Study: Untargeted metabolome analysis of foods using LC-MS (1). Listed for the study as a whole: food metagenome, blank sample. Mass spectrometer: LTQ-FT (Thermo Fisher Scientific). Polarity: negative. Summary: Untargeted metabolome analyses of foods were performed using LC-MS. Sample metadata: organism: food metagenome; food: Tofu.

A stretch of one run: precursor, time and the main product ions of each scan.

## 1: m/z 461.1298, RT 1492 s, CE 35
160.9501 <25>;
286.2525 <64>;
319.9902 <22>;
324.2443 <32>;
375.3358 <28>;
415.9995 <68>;
416.7452 <26>;
418.3060 <1000>;
433.9077 <20>;
443.9647 <156>

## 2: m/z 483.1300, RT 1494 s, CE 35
171.1198 <20>;
187.1454 <22>;
197.0955 <40>;
241.1530 <434>;
259.1692 <107>;
285.0931 <170>;
303.1819 <1000>;
465.1687 <42>

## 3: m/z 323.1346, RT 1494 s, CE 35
100.9632 <155>;
112.9415 <591>;
130.8831 <155>;
143.0251 <364>;
161.1896 <269>;
173.8985 <295>;
178.9740 <870>;
227.1024 <133>;
231.0077 <281>;
261.1380 <142>;
277.0587 <543>;
280.0506 <137>;
289.1433 <204>;
305.0470 <1000>

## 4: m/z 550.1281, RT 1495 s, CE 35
355.2443 <696>;
387.1670 <545>;
421.1783 <573>;
422.1888 <260>;
466.2827 <342>;
484.2740 <613>;
485.3094 <276>;
498.2093 <143>;
505.1653 <203>;
515.4017 <128>;
516.3786 <449>;
517.2212 <286>;
532.1530 <1000>;
533.2417 <646>

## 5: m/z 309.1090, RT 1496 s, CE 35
127.9549 <706>;
146.0179 <31>;
147.0033 <71>;
180.0752 <24>;
208.0841 <31>;
211.1000 <20>;
217.1075 <24>;
263.0649 <43>;
264.9019 <44>;
265.9889 <23>;
273.0547 <37>;
291.1404 <1000>;
292.9757 <25>

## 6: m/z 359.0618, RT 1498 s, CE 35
129.1273 <34>;
146.9585 <125>;
167.0269 <25>;
172.9666 <122>;
191.0365 <1000>;
209.0369 <21>;
237.1450 <39>;
314.9702 <33>;
340.9150 <389>

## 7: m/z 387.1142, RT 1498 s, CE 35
341.1321 <1000>

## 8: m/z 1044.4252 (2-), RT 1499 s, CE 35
738.3952 <83>;
756.4371 <290>;
757.3840 <69>;
1002.7397 <636>;
1009.7766 <163>;
1010.4587 <60>;
1011.6675 <304>;
1018.6149 <1000>;
1027.3093 <793>;
1028.0055 <427>;
1266.5779 <118>;
1267.7083 <65>;
1298.5781 <231>;
1332.3796 <103>

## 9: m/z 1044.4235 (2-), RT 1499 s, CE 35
738.3602 <218>;
756.3526 <192>;
1001.6097 <127>;
1002.5420 <313>;
1005.7217 <113>;
1010.5519 <123>;
1011.4829 <171>;
1018.4856 <872>;
1026.4673 <446>;
1027.4661 <1000>;
1028.1218 <172>;
1266.2510 <161>;
1298.5331 <255>;
1332.5237 <143>

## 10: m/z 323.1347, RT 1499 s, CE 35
113.0923 <304>;
119.0809 <115>;
142.9892 <200>;
145.0598 <227>;
166.9192 <160>;
178.8942 <170>;
203.1080 <116>;
211.0346 <167>;
231.1071 <189>;
234.9094 <155>;
243.2439 <179>;
279.2015 <176>;
296.0181 <106>;
305.1004 <1000>

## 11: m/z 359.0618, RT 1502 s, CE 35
110.9903 <37>;
146.8574 <70>;
172.9977 <93>;
191.0544 <1000>;
208.9867 <38>;
325.3483 <21>;
341.0275 <305>

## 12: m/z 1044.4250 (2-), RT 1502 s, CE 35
632.9194 <58>;
738.4106 <188>;
756.3845 <311>;
1001.3716 <57>;
1002.4802 <274>;
1009.5132 <138>;
1011.6093 <279>;
1018.4596 <870>;
1026.4957 <288>;
1027.4966 <578>;
1266.6150 <146>;
1298.5891 <217>;
1332.6097 <102>;
1959.1246 <1000>

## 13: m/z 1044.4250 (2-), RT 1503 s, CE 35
568.3422 <89>;
738.4489 <133>;
756.4292 <383>;
1002.6703 <718>;
1009.7593 <137>;
1011.8538 <274>;
1018.4583 <766>;
1019.1265 <512>;
1026.6338 <366>;
1027.6998 <1000>;
1266.6094 <123>;
1298.5457 <234>;
1299.5702 <86>;
1332.3917 <163>

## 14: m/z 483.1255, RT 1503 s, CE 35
170.9332 <44>;
186.9783 <38>;
197.1522 <44>;
198.2086 <42>;
241.1297 <401>;
242.0287 <357>;
259.1084 <85>;
260.0897 <62>;
285.2279 <127>;
286.1646 <97>;
303.0927 <818>;
304.1013 <1000>;
396.0390 <50>;
466.2175 <59>

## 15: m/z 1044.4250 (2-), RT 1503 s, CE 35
756.4023 <218>;
757.3467 <107>;
1002.9683 <411>;
1003.7864 <113>;
1010.0156 <133>;
1011.8372 <149>;
1012.6321 <97>;
1018.9281 <509>;
1019.6292 <204>;
1026.8601 <181>;
1027.7751 <549>;
1028.5303 <208>;
1975.9327 <1000>;
1988.3466 <174>

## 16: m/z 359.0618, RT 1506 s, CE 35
128.8950 <55>;
147.0478 <75>;
172.9152 <90>;
191.0423 <1000>;
208.9953 <62>;
341.1174 <513>

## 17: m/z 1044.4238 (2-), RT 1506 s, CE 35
738.2679 <163>;
756.4135 <314>;
996.5063 <120>;
1002.5851 <378>;
1009.4014 <178>;
1011.6432 <163>;
1018.4545 <729>;
1019.0975 <161>;
1026.9319 <504>;
1027.6033 <770>;
1298.4011 <312>;
1332.4948 <127>;
1962.8427 <131>;
1971.6804 <1000>

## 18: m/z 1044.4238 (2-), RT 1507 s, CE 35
738.3605 <131>;
756.5222 <312>;
1002.5782 <273>;
1003.2627 <108>;
1009.7380 <202>;
1011.5989 <369>;
1018.4141 <318>;
1019.0515 <507>;
1026.4373 <182>;
1027.3885 <594>;
1028.0514 <316>;
1266.5826 <224>;
1298.5205 <152>;
1986.3331 <1000>

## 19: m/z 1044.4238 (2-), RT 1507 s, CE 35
756.4176 <515>;
757.5052 <402>;
1003.0190 <777>;
1003.6733 <300>;
1010.1520 <375>;
1011.7786 <366>;
1018.9318 <1000>;
1019.6211 <320>;
1027.0815 <515>;
1027.9575 <961>;
1028.5708 <423>;
1267.4191 <258>;
1298.4724 <286>;
1299.7327 <331>

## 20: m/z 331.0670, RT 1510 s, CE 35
125.0047 <141>;
136.9617 <20>;
150.9589 <62>;
167.9530 <549>;
168.9123 <306>;
193.1258 <29>;
211.0602 <89>;
223.1513 <30>;
287.0004 <57>;
294.8823 <22>;
313.0737 <1000>;
314.1391 <58>

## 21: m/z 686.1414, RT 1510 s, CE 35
273.0760 <27>;
339.1821 <1000>;
346.1702 <754>;
401.3123 <103>;
408.2964 <135>;
419.0741 <352>;
538.4376 <68>;
613.0226 <38>;
669.1983 <44>

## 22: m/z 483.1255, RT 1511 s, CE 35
188.7823 <66>;
197.1027 <106>;
198.0028 <56>;
215.1700 <46>;
241.1729 <501>;
242.0914 <372>;
259.1214 <147>;
260.1816 <89>;
285.0496 <245>;
286.0484 <111>;
303.1088 <856>;
304.1224 <1000>;
448.1719 <209>;
465.5164 <68>

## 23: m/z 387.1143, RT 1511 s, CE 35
249.1142 <34>;
341.1519 <1000>;
351.0107 <24>;
369.1613 <26>

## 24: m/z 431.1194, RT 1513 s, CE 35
136.8871 <1000>;
178.9966 <138>;
191.0967 <115>;
256.0011 <48>;
263.0193 <109>;
268.1000 <62>;
293.0842 <230>;
299.1053 <639>;
311.1591 <80>;
341.3210 <158>;
352.2847 <54>;
385.0841 <173>;
387.3227 <82>;
395.1084 <61>

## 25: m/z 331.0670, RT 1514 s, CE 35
125.0184 <163>;
136.9997 <24>;
150.0761 <32>;
160.9844 <27>;
167.0990 <60>;
168.0037 <456>;
168.9242 <334>;
181.0565 <54>;
193.2462 <20>;
211.0592 <46>;
234.9276 <52>;
284.9969 <36>;
287.1467 <28>;
313.2047 <1000>

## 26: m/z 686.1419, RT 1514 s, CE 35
321.1274 <108>;
328.1523 <51>;
339.1752 <1000>;
346.2042 <550>;
357.1839 <372>;
401.2427 <125>;
408.1028 <491>;
417.2322 <68>;
419.2050 <982>;
451.4111 <60>;
567.4571 <57>;
588.2599 <46>;
640.1138 <99>;
668.1274 <106>

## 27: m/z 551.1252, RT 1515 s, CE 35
190.9832 <1000>;
325.0833 <87>;
359.1086 <127>;
465.8297 <96>;
470.2607 <118>;
491.0345 <90>;
498.3392 <164>;
505.1691 <196>;
507.1695 <129>;
514.7413 <102>;
515.9305 <103>;
517.3411 <147>;
532.1933 <764>;
532.9860 <765>

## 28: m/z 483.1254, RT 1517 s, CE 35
144.0139 <34>;
187.0613 <21>;
197.0760 <36>;
241.0906 <376>;
259.1333 <103>;
285.0351 <130>;
303.1526 <1000>

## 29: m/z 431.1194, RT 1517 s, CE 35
136.9776 <1000>;
179.1103 <207>;
281.2339 <27>;
287.1721 <35>;
299.1183 <167>;
311.0678 <33>;
330.1636 <55>;
341.2024 <75>;
344.9122 <24>;
357.1467 <24>;
385.0743 <94>;
387.1688 <48>;
395.0025 <29>;
413.1117 <99>

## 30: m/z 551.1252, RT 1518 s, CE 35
191.0133 <1000>;
342.2518 <80>;
387.3520 <96>;
421.0229 <149>;
438.3635 <83>;
473.4540 <86>;
484.1948 <95>;
494.3708 <131>;
505.0591 <146>;
508.0911 <130>;
516.2853 <143>;
531.2753 <69>;
532.2753 <171>;
533.2658 <360>

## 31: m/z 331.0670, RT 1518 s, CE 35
123.0365 <24>;
124.9625 <87>;
150.0529 <44>;
167.0916 <56>;
167.9920 <576>;
169.0606 <367>;
181.1571 <32>;
193.1378 <49>;
210.8273 <66>;
285.0809 <45>;
287.1210 <100>;
295.1417 <23>;
313.1141 <1000>;
314.0900 <30>

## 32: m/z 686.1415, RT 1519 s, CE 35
272.9868 <49>;
321.1611 <73>;
328.1667 <56>;
339.2617 <1000>;
346.2224 <858>;
347.4048 <69>;
357.1373 <425>;
401.2667 <47>;
408.0889 <643>;
409.2535 <65>;
419.2272 <735>;
556.6312 <126>;
568.3355 <47>;
668.5479 <135>

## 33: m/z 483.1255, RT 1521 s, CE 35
171.1742 <21>;
179.0964 <24>;
187.1150 <22>;
241.0178 <452>;
259.0755 <106>;
285.0468 <133>;
303.0887 <1000>;
465.4452 <25>

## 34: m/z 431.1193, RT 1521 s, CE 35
136.8963 <1000>;
176.9406 <26>;
178.9773 <136>;
203.0843 <28>;
287.2177 <49>;
293.1005 <102>;
299.1577 <248>;
322.0529 <37>;
341.1794 <119>;
384.9955 <73>;
387.2173 <51>;
395.2365 <64>;
413.0110 <138>;
413.9937 <22>

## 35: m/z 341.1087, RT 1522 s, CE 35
100.9661 <100>;
113.0120 <291>;
118.8984 <187>;
125.0431 <45>;
130.8859 <52>;
143.0614 <175>;
160.9033 <161>;
179.0298 <1000>;
223.0710 <34>;
255.1607 <51>;
295.1121 <210>;
295.9836 <50>;
296.9047 <168>;
323.0782 <96>

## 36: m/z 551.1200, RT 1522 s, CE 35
173.1499 <228>;
191.1025 <358>;
355.2638 <213>;
407.1273 <143>;
419.4335 <188>;
455.2903 <158>;
466.2709 <170>;
483.5718 <198>;
490.4473 <161>;
504.9633 <472>;
515.1038 <298>;
524.6630 <439>;
532.7138 <1000>;
541.8895 <522>

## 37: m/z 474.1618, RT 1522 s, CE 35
262.8679 <21>;
312.2982 <134>;
330.2374 <1000>;
354.1875 <42>;
358.1170 <26>;
361.2163 <32>;
372.2035 <159>;
387.3671 <23>;
388.1213 <34>;
412.2542 <292>;
414.1729 <21>;
456.0887 <70>;
457.1034 <33>

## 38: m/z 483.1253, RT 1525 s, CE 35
186.9720 <47>;
197.0615 <45>;
215.0882 <41>;
241.0516 <426>;
259.0980 <100>;
285.0449 <201>;
303.0696 <1000>;
465.1377 <34>

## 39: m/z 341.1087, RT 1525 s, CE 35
112.9123 <116>;
119.0068 <116>;
130.9786 <115>;
142.9823 <302>;
161.0382 <212>;
167.0729 <42>;
172.9843 <33>;
178.9727 <1000>;
267.0908 <103>;
295.1659 <198>;
296.0582 <44>;
297.0938 <77>;
298.1027 <45>;
323.1193 <176>

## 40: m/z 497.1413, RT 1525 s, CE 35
229.2299 <36>;
273.1658 <76>;
299.2077 <60>;
317.1852 <1000>;
441.4271 <31>;
453.0248 <22>

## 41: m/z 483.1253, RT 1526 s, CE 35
216.2226 <39>;
241.1888 <252>;
242.0885 <323>;
259.1148 <44>;
260.1976 <68>;
285.1232 <195>;
286.2052 <79>;
303.1060 <750>;
304.0796 <1000>;
409.0758 <44>;
439.5320 <45>;
440.4942 <72>;
448.1820 <79>;
464.8218 <91>

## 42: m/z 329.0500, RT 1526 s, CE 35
129.0612 <67>;
147.1078 <70>;
172.9383 <57>;
187.0703 <43>;
191.0187 <1000>;
209.1056 <211>;
239.9473 <34>;
243.1049 <32>;
244.8111 <91>;
252.8218 <25>;
283.0431 <150>;
285.0284 <120>;
309.2529 <33>;
310.9894 <190>

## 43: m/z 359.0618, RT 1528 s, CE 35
110.9101 <22>;
128.9454 <55>;
146.9645 <86>;
167.0340 <27>;
172.9915 <104>;
191.0564 <1000>;
209.0215 <26>;
314.9838 <22>;
341.0996 <257>

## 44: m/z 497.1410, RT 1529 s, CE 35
229.1951 <28>;
255.1924 <21>;
273.1669 <88>;
299.0425 <38>;
317.1664 <1000>

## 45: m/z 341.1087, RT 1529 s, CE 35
112.9146 <114>;
119.0075 <129>;
131.1159 <132>;
143.0459 <246>;
161.1255 <133>;
167.8681 <49>;
178.9940 <1000>;
255.0208 <63>;
272.9096 <39>;
295.0740 <74>;
296.8573 <43>;
298.1302 <64>;
311.0249 <34>;
323.0389 <143>

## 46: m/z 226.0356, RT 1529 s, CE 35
165.0440 <26>;
183.0894 <1000>

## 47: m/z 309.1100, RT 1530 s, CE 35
127.9897 <723>;
145.9098 <21>;
147.1100 <107>;
179.9522 <23>;
247.1845 <25>;
248.9088 <27>;
262.9671 <33>;
265.2355 <42>;
273.8789 <24>;
277.0731 <51>;
284.0970 <26>;
291.1792 <1000>

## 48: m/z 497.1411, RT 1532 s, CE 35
229.1114 <40>;
273.0991 <91>;
299.2104 <46>;
317.1628 <1000>

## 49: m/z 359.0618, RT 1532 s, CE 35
128.9611 <60>;
146.9251 <90>;
172.9807 <78>;
191.0166 <1000>;
209.0036 <73>;
315.3210 <31>;
341.1969 <330>

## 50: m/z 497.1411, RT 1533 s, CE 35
229.0121 <21>;
274.3346 <28>;
299.2420 <62>;
300.1679 <86>;
317.1573 <884>;
318.1377 <1000>

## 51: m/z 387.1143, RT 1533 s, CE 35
341.1811 <1000>;
342.6809 <33>;
351.0316 <63>;
369.1281 <21>

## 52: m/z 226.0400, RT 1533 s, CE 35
165.0424 <20>;
182.9811 <1000>

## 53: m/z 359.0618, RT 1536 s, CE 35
129.0141 <28>;
146.9493 <71>;
172.8975 <38>;
191.0216 <1000>;
209.0009 <28>;
315.2697 <33>;
323.1609 <25>;
341.1237 <238>

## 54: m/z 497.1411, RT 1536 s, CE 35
229.9577 <31>;
273.0031 <59>;
274.1418 <58>;
299.0948 <84>;
300.0377 <21>;
317.0706 <852>;
318.1878 <1000>;
480.0115 <36>

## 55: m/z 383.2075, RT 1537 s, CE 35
157.0595 <170>;
160.8875 <135>;
202.1305 <134>;
229.1120 <529>;
245.1192 <141>;
259.2560 <279>;
260.8340 <356>;
275.3153 <286>;
316.0521 <115>;
317.2698 <139>;
319.1225 <1000>;
345.0464 <159>;
363.3359 <129>;
365.3097 <962>

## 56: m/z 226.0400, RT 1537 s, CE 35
182.1353 <44>;
183.0853 <1000>

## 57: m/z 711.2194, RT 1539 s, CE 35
363.4290 <41>;
390.4624 <49>;
606.1684 <58>;
615.0200 <32>;
629.6395 <76>;
630.8982 <119>;
653.3384 <139>;
665.1585 <1000>;
666.4095 <54>;
675.0735 <225>;
693.0316 <122>

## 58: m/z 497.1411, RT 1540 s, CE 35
228.9296 <37>;
230.0710 <25>;
273.0814 <52>;
274.1854 <46>;
299.1417 <54>;
300.1489 <52>;
317.0887 <1000>;
318.1019 <570>

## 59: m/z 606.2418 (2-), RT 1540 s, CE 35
490.4537 <156>;
503.1437 <105>;
515.9442 <118>;
524.7606 <137>;
533.1726 <136>;
542.0892 <419>;
580.4437 <279>;
585.3868 <277>;
588.4059 <117>;
589.3526 <1000>;
589.9827 <417>;
597.5191 <663>;
598.4819 <100>;
621.3583 <99>

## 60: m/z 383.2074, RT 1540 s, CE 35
199.1396 <194>;
211.1677 <326>;
223.1652 <162>;
227.1931 <141>;
229.2070 <631>;
245.2424 <155>;
261.0228 <256>;
273.3058 <182>;
301.2852 <231>;
303.3306 <165>;
319.2261 <1000>;
323.1801 <186>;
337.0816 <552>;
365.2777 <552>
